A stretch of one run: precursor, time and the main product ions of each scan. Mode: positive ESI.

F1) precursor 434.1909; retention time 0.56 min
124.0722 6
127.0857 6
140.0663 9
147.0742 5
162.0603 5
169.1004 5
173.1095 6
182.0823 4
183.1131 7
198.1158 8
201.0686 8
213.1259 7
246.1728 8
251.0606 6
254.1151 7
261.1388 7
266.1026 6
289.1693 8
307.2466 10
313.2108 6
323.1632 5
324.1565 7
339.1181 6
355.2245 5
375.1658 5
380.9798 5
389.0325 5
392.0956 8
392.1817 5
413.0911 6
414.1814 5
416.1732 5
422.0829 6
431.1523 8
432.2224 8
434.1889 100

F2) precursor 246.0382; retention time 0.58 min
84.0463 22
84.0818 10
86.0967 12
116.0689 12
118.0904 27
121.1004 10
129.0682 11
129.1002 13
130.0738 10
132.0664 11
139.0424 11
156.1030 24
159.0428 11
161.0817 14
163.1138 13
174.9620 15
175.0386 12
186.0906 9
186.1146 12
191.0175 16
193.9871 11
198.0574 12
202.0745 16
204.9380 13
219.1231 13
227.0998 10
227.1427 26
228.0291 7
228.1229 14
229.0662 10
229.1014 11
230.1120 11
244.1460 11
246.0387 100

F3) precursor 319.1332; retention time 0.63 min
110.0744 5
124.9921 4
135.1168 4
148.0799 4
166.0871 9
167.0857 3
172.0984 3
174.0547 3
174.0833 4
178.0460 3
181.1595 4
182.9526 3
185.1288 3
191.1178 5
197.0500 4
200.0579 5
214.0490 4
220.1060 5
220.9557 5
247.2374 5
254.1236 5
255.2350 4
271.0530 3
299.1695 7
301.0856 4
302.0026 4
303.1550 3
305.0206 5
317.2256 4
319.1380 100

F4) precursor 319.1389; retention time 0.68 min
84.0853 4
89.0582 3
110.0677 4
130.0890 3
149.0961 4
154.0872 3
157.0777 4
163.0958 4
164.0876 4
168.0641 3
171.1128 4
178.8054 5
180.0102 4
193.0922 4
201.1215 3
208.0163 4
210.0889 6
212.0489 5
242.0545 5
246.1019 4
246.1880 4
247.0739 4
251.0174 3
255.1041 4
257.1492 3
260.0741 4
283.0896 6
288.9919 3
299.0233 4
299.1076 4
300.1028 4
302.1365 3
305.3200 4
317.1856 7
317.2190 8
319.1357 100

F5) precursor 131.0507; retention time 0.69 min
86.0968 60
99.0051 6
103.0547 100
122.0197 9
131.0474 15

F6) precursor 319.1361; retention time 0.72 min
86.0626 4
86.0960 4
102.0961 5
107.0711 3
113.1321 5
120.0773 3
121.0643 4
130.0889 4
144.1220 4
147.1155 4
156.1043 4
160.0875 4
171.1469 3
175.0814 5
176.9697 5
199.0737 4
199.1463 9
201.0962 4
201.1252 7
203.1036 4
215.0576 3
225.0934 3
246.1398 5
249.0640 3
253.9129 4
259.0795 4
260.0158 6
267.0319 3
272.2024 4
273.1342 4
276.1320 3
298.9840 4
302.1548 4
317.1286 6
317.2207 4
319.1375 100

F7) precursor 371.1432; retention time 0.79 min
81.0322 10
116.0726 19
122.0732 10
128.0695 10
163.0638 10
178.0555 8
180.0630 9
192.0674 29
194.0765 7
200.0930 9
221.9365 7
226.1024 7
227.0779 9
227.1038 100
228.1081 9
229.0684 13
234.0744 13
237.0087 8
239.1075 10
252.9386 8
267.0738 10
276.0863 13
289.9764 10
305.3379 7
306.1108 8
323.1145 13
324.1394 8
335.1248 16
351.0067 8
351.1519 8
351.9566 14
353.1367 37
354.1668 10
357.2782 9
369.1187 8
369.1630 22

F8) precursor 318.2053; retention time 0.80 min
86.0973 27
94.0660 42
96.0847 48
99.1004 26
107.0645 48
116.0659 40
137.9055 40
142.1228 62
143.1233 52
154.0526 32
171.1183 30
172.0044 40
173.1277 100
185.1623 37
189.1317 51
191.9522 29
200.1433 27
201.1066 29
201.1267 36
206.1149 38
217.0819 37
217.1204 60
227.0965 45
229.1253 36
233.0341 51
235.8775 38
240.1985 44
255.2326 70
256.1215 42
272.9854 33
276.0320 30
285.8954 33
287.0883 37
289.0224 37
292.0446 42
316.1860 82

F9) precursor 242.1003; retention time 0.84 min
84.9595 6
85.0566 4
122.0625 7
128.0715 11
133.0258 7
134.0113 9
146.0164 6
154.0741 5
166.0868 8
177.0791 6
178.0504 9
182.0801 9
187.0416 7
194.0109 10
197.1265 8
206.1363 12
215.0607 6
219.0578 9
223.1134 7
225.1235 13
231.1160 8
242.1026 100

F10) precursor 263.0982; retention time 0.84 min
84.0458 8
125.0794 7
126.0905 7
130.9342 7
130.9762 7
140.0523 5
149.9958 9
153.0405 8
158.0812 7
171.0721 7
188.0729 6
192.0696 9
199.1017 5
205.0170 9
206.0907 4
210.0673 8
210.9622 6
211.0496 5
215.0389 6
216.0550 12
217.9519 7
218.0898 14
223.0280 7
223.0619 6
231.0627 5
232.0764 14
243.1329 11
244.1329 5
244.1649 8
245.0998 7
246.1549 4
246.2252 6
263.0977 100

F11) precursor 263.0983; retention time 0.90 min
115.0203 8
132.1064 9
134.0850 7
144.1129 7
150.0899 9
152.9307 8
158.0729 7
162.0232 5
169.0821 6
173.0870 6
185.0982 10
191.0562 15
193.0484 10
201.0148 7
201.1106 6
206.0150 6
206.0530 12
206.9802 8
210.1143 7
216.0741 8
218.0920 15
222.0397 6
222.0686 18
223.0342 6
226.9438 9
229.0172 7
231.0672 6
235.1104 7
246.1426 7
251.0842 5
261.1797 7
263.0979 100

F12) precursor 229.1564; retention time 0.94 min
81.0382 5
84.0444 4
85.0633 4
103.0364 4
111.9653 4
116.0710 3
128.9489 4
146.0550 5
152.0716 4
163.9381 4
165.1079 5
168.0453 4
169.0723 3
182.0864 6
183.1495 3
184.0469 5
184.1185 4
185.0014 4
194.0660 5
195.1119 4
201.1255 4
202.0198 5
203.9577 4
208.2224 3
210.1211 3
210.1479 3
211.1107 4
212.1109 3
213.1322 6
220.0310 4
223.9732 5
226.1538 3
229.1551 100

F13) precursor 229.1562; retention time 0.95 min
120.0798 5
132.1032 7
136.9615 9
146.0621 9
147.1047 5
153.0991 6
166.0916 6
175.0966 6
177.0005 6
177.0454 6
181.9538 10
183.1505 7
192.0874 5
195.0688 7
195.8118 4
202.0117 8
202.2187 4
209.9738 5
210.0535 7
211.1032 8
218.0673 10
219.1498 11
229.1562 100

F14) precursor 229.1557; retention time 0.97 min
84.0431 2
84.0827 5
119.9779 2
121.0634 3
136.9538 2
150.1385 3
178.0455 4
179.0740 4
181.9503 3
182.0000 3
182.1123 2
183.1537 3
184.0822 3
193.0903 3
204.9748 3
209.0900 4
210.1107 6
213.9974 4
225.0641 2
229.1568 100

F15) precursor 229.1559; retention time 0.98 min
107.9532 3
116.0756 5
127.0914 3
136.0384 3
139.0939 5
140.0684 2
159.9683 4
163.9425 3
166.0875 4
172.0290 4
180.1073 4
182.1203 3
183.1493 12
186.9564 2
189.0540 3
200.1489 5
204.9689 15
216.0836 5
218.9315 4
223.9825 2
227.0944 3
229.1564 100

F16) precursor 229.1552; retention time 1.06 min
107.0875 3
130.0748 4
145.9259 2
146.0573 3
146.9626 3
151.0937 3
153.0607 4
159.0126 3
175.0926 2
176.9839 3
181.9566 4
184.1042 3
195.1387 3
196.0301 4
201.1587 4
205.0592 6
210.0425 3
217.9620 2
229.1560 100

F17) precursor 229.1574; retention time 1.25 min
84.0833 8
86.0969 33
116.0665 6
118.0872 5
128.0164 11
131.0499 5
149.0895 4
183.0723 5
187.0403 10
190.9544 7
193.0842 5
204.9574 7
205.1198 8
208.0801 8
209.1180 5
210.1087 9
210.9024 6
212.0894 6
219.0525 11
229.1559 100

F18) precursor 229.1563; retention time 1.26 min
86.0959 61
116.0673 5
123.1189 5
140.0249 7
140.1091 8
146.9628 7
149.9859 5
153.0881 5
163.9630 9
181.9540 13
186.9563 7
192.1054 6
202.1187 9
211.1356 6
212.1089 13
219.0604 7
229.1551 100

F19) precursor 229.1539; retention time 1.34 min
86.0953 35
116.0717 19
125.0250 5
181.9530 6
182.1317 4
185.9417 6
186.9651 6
223.9518 6
224.9320 6
229.1563 100

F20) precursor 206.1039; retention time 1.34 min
118.0631 10
119.0692 3
132.0790 3
143.0702 4
144.0803 15
146.0614 45
159.0918 11
170.0614 5
176.9325 2
176.9927 2
188.0414 3
188.0725 100
189.0753 3
190.1818 2
191.1368 2

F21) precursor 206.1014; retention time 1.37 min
115.0526 2
118.0637 8
130.0626 4
132.0818 3
143.0755 3
144.0820 10
146.0610 20
147.0630 3
159.0944 11
170.0606 5
188.0396 2
188.0723 100
189.0730 10
206.1005 3

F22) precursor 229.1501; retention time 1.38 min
86.0973 22
87.0980 5
116.0510 4
116.0731 30
117.0719 4
128.0703 5
136.9296 4
137.1158 6
140.0739 4
145.9301 5
159.9442 5
163.9422 7
165.0557 7
168.0379 5
180.1124 5
181.9498 4
182.1026 3
182.1197 6
183.1047 3
213.1664 4
227.1046 7
229.1538 100

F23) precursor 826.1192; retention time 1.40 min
134.9996 6
171.0693 4
202.0800 4
205.0991 6
248.9189 7
261.0942 8
265.9986 6
324.9573 7
374.9778 6
449.0063 6
476.0004 4
482.0456 5
504.8123 6
533.1416 4
539.9470 5
539.9819 6
547.5212 6
554.9591 4
576.4835 4
619.2097 4
621.8763 6
622.0268 100
623.0322 13
624.0458 12
632.7867 6
636.5493 5
643.9916 6
648.8242 6
682.5792 7
687.6083 5
710.9460 4
714.4024 5
732.0063 6
733.9535 6
782.6730 6
814.8607 6

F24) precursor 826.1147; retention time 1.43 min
111.0456 10
131.0683 7
194.0382 7
205.0752 12
205.0991 15
228.9085 7
265.9462 7
274.9017 8
287.9478 13
320.1140 8
351.9654 11
387.0376 8
449.5316 7
454.4990 12
473.7088 8
476.0027 10
494.9651 6
496.1994 6
507.6188 12
527.1516 6
539.9962 17
562.0536 9
563.1035 8
599.9316 9
603.0165 8
607.9862 6
620.8090 8
622.0284 100
623.0316 27
640.0611 9
652.4890 10
704.2875 7
717.0628 8
767.5157 8
798.8551 7
821.9944 9

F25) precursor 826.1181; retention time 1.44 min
146.0662 5
188.0711 22
205.0984 24
212.9216 4
273.0083 7
330.9992 7
332.9414 7
381.1735 8
389.0131 8
390.1011 5
394.0096 5
396.0313 6
416.9651 6
437.1849 6
448.9874 6
477.9900 12
517.9780 7
520.0061 7
527.0957 5
540.0132 6
540.9558 5
544.7298 5
561.1314 5
596.7311 6
621.8986 7
622.0294 100
622.0870 4
622.3316 5
623.0387 23
624.0477 6
644.0428 5
690.8448 8
700.5627 8
731.1238 7
782.8079 5
795.1159 6

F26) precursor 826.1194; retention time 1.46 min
188.0698 19
205.0998 13
214.9983 4
219.0962 7
245.9443 5
248.9843 5
287.9400 6
291.9431 4
331.9546 8
350.9386 8
393.9656 5
432.1426 4
456.0048 6
466.0063 4
506.5873 5
513.1385 9
548.9940 5
599.3842 5
622.0299 100
623.0316 15
624.0308 3
624.9904 7
625.0340 7
644.0092 4
651.5081 6
664.8503 4
690.0530 6
698.9531 6
722.9727 8
729.1863 3
739.0363 4
744.1377 4
752.0627 4
761.0168 5
769.9917 4
794.1444 9

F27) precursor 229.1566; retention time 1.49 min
86.0975 20
100.0375 4
113.0538 3
116.0717 100
117.0736 3
121.0644 4
155.1081 3
170.0167 5
176.0433 3
185.1716 6
186.9581 2
194.1250 3
210.0768 5
211.1279 3
213.0450 3
222.0444 3
227.0749 4
229.1557 61

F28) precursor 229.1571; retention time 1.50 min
86.0976 41
87.1007 18
97.9895 5
105.0770 6
112.1081 8
116.0454 5
116.0707 82
117.0733 5
132.1077 9
137.0956 3
143.9679 7
147.0310 4
159.1000 4
163.9393 4
181.0644 4
182.0182 6
184.0282 5
186.9593 6
225.0955 6
229.1559 100

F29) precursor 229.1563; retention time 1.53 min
86.0971 78
105.0046 8
116.0048 5
116.0717 100
118.9251 5
119.9752 5
128.9524 4
136.0750 5
143.0369 3
145.0179 6
168.9751 5
169.1620 5
172.9505 4
179.0643 3
181.9565 4
183.0826 4
184.0439 5
193.0625 4
207.0150 5
210.0923 5
229.1546 97

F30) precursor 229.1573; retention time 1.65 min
85.9772 4
86.0973 85
87.1009 6
95.0606 4
116.0715 100
117.0748 14
119.9765 2
128.9483 4
143.0593 4
143.1023 3
149.0607 5
165.0761 4
166.0367 5
166.0687 2
179.0284 6
183.1704 3
186.9325 3
186.9555 9
188.0753 4
190.9660 2
193.1303 5
204.9616 3
210.0776 4
229.1544 93

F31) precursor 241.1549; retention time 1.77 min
86.1070 5
89.0600 100
90.0636 36
107.0692 4
133.0876 64
134.0887 86
135.0879 5
138.0160 5
173.0905 5
173.9859 6
177.0642 3
177.1133 20
178.1176 35
196.1287 8
197.0946 4
217.9867 3
221.1327 3
223.0868 3
239.1514 22
241.1574 15

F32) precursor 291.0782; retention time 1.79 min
84.0439 7
89.0614 4
143.1219 7
149.0903 6
151.0186 4
152.0679 5
159.0359 4
165.0556 5
169.0419 4
177.0465 7
181.0418 5
185.9974 6
188.0719 4
189.0453 4
195.0531 5
201.0558 4
207.0538 13
216.1075 4
221.0576 4
222.0277 5
225.0710 6
225.1083 4
231.0645 4
232.0874 5
233.0775 7
247.1048 4
248.8565 5
249.0483 4
253.0994 4
265.0936 7
274.0300 4
280.1051 5
288.2687 5
289.0904 83
289.2112 5
291.0822 100

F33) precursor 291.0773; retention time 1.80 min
100.0524 4
115.0114 7
116.0721 5
117.0720 5
133.0152 6
138.1293 6
143.1223 7
145.1252 5
151.0369 4
159.0290 4
159.0773 8
162.2101 7
163.0294 4
177.0418 4
190.1102 4
195.0617 6
199.0480 4
201.1984 4
224.0453 4
225.0549 4
228.1133 6
231.0861 15
232.8750 5
244.1196 8
248.1084 8
249.0274 5
256.0825 6
257.0437 6
263.0422 8
265.0889 7
268.9995 5
274.1263 4
282.0259 5
289.0914 100
289.1735 5
291.0807 75

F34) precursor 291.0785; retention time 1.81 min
86.0946 3
99.0389 3
112.0742 4
114.0571 7
131.0453 3
133.0171 6
136.9274 3
141.0198 3
143.1211 5
144.1037 4
158.0808 3
159.0765 3
162.0576 4
163.0241 3
186.1164 3
187.0059 5
190.9241 3
195.0551 11
201.1051 3
203.0614 4
204.0547 4
213.0119 3
219.0287 3
219.1745 3
221.0701 13
231.0863 12
236.8332 3
245.1185 4
247.0802 4
247.1468 3
251.0765 6
268.0814 4
269.1108 4
288.1183 5
289.0882 100
291.0788 43

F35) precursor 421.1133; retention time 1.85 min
130.0857 5
140.0672 5
178.0891 6
203.0684 5
208.1423 4
223.0291 8
225.0867 5
231.0968 4
236.1620 5
239.0829 5
244.0359 4
253.1082 6
262.0444 6
264.0434 7
264.1259 5
269.0866 5
276.1109 5
287.0652 4
291.1303 5
308.0108 6
328.0658 5
330.0531 6
341.1287 5
375.0332 7
376.1497 5
376.2070 4
380.0794 5
381.8720 6
387.0010 4
395.9349 5
401.1137 6
418.1467 5
419.0783 5
419.1689 13
419.2116 4
421.1132 100

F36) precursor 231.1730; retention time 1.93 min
83.0603 9
86.0952 15
87.1033 16
99.0431 7
115.0901 8
116.0720 23
117.0772 12
129.0897 8
132.1008 13
133.0692 10
146.0666 6
177.0076 6
177.0938 7
184.0942 4
185.1621 23
203.0256 8
210.0571 12
212.0692 8
213.1602 9
214.9579 6
220.0344 9
222.0352 9
223.0755 7
229.1581 9
231.1720 100

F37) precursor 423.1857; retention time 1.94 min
105.0728 6
177.0613 5
190.0996 5
197.0687 5
200.1099 5
202.1033 5
209.9417 5
212.0888 4
213.1237 6
247.0782 6
249.1491 6
249.1664 5
250.0852 5
253.1131 5
254.0160 6
257.0387 5
264.0585 6
266.1540 6
294.1662 5
295.1570 4
332.0149 5
338.1706 6
343.0534 6
344.1042 7
356.1547 6
363.1010 5
368.1244 7
384.0324 7
392.0734 6
398.0476 6
403.1207 7
405.1867 6
416.8901 6
418.9655 7
421.1814 14
423.1824 100

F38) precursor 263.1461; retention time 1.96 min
79.0204 8
87.0437 6
113.0528 10
120.0807 8
131.0716 10
136.0879 7
141.0891 8
154.9444 7
157.0743 8
178.0948 7
188.0731 10
191.0633 7
202.0919 6
202.1133 5
209.0936 9
216.1166 6
216.1537 12
217.1459 6
218.0973 7
221.0407 10
225.1296 9
231.1135 10
237.8681 6
248.9678 5
251.2404 5
261.1120 8
261.1392 9
263.1421 100

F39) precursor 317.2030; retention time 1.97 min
87.0447 100
88.0480 15
95.0539 9
120.0424 7
131.0731 17
149.0796 6
157.0814 6
159.0928 10
166.0831 9
168.9761 6
170.1154 7
171.1100 6
172.1382 6
174.0685 6
175.0972 95
180.1049 9
201.1150 7
211.1182 8
228.9837 10
237.1234 6
241.1614 8
251.1446 12
255.1433 6
263.0908 6
263.1471 74
264.1474 8
266.9351 7
273.1317 6
275.1607 9
281.1681 6
290.0945 6
298.1270 7
315.0715 10
315.1012 7
315.1414 8
315.1945 11

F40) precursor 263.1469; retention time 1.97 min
86.0988 8
87.0431 31
88.0483 11
125.0947 7
128.0650 8
131.0687 7
144.1006 11
174.0646 6
190.1218 6
202.1066 5
215.1161 7
219.0834 7
220.1295 12
231.0129 5
244.0955 6
245.1317 6
247.1110 6
253.1401 9
258.0540 10
261.1354 7
263.1434 100

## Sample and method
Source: Homo sapiens
Acquired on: maXis
Preparation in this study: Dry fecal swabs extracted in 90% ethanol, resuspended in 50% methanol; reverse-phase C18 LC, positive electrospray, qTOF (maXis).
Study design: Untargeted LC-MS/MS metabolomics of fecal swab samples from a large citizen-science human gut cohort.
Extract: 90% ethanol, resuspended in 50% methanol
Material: feces
Clinical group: unhealthy (not otherwise specified)
Title: AmericanGut3K dataset
Tags: Fecal
MassIVE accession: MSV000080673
